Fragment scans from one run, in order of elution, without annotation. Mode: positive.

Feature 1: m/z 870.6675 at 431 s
strong (>30%): 812.6129
medium (5-30%): 870.6678 184.0739

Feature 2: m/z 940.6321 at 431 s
strong (>30%): 746.6032
medium (5-30%): 940.6277 184.0731
weak (<5%): 389.0640

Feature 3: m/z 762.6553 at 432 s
strong (>30%): 184.0737
medium (5-30%): 760.1556 125.0002

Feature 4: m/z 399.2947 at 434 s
strong (>30%): 399.2966 338.9668
medium (5-30%): 390.3196 390.2872 382.3281 381.3236 348.3558 299.1650 256.9652 236.2399 199.0744 162.9460
weak (<5%): 381.3140 338.9972 279.0579 279.0167 264.2672 180.9757 173.0980 161.0957 118.9193 81.0736

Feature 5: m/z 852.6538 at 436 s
strong (>30%): 794.6028
medium (5-30%): 852.6447 184.0733

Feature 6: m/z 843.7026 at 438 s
strong (>30%): 785.6495
medium (5-30%): 843.6958 184.0733

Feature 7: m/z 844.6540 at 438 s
strong (>30%): 786.6104
medium (5-30%): 785.5416 184.0734

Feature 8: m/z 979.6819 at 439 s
strong (>30%): 785.6495
medium (5-30%): 979.6784 184.0737

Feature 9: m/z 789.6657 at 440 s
strong (>30%): 185.0773 184.0746
medium (5-30%): 787.0886 125.0017

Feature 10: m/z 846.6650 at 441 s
strong (>30%): 788.6108
medium (5-30%): 846.6603 184.0747

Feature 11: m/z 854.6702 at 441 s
strong (>30%): 796.6208
medium (5-30%): 854.6735 184.0742

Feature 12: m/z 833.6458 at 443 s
strong (>30%): 833.6456
medium (5-30%): 774.5743 650.5820
weak (<5%): 775.6137

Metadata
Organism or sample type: Homo sapiens
Material: fasted plasma
Method: positive mode QTOF
Clinical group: healthy control
Data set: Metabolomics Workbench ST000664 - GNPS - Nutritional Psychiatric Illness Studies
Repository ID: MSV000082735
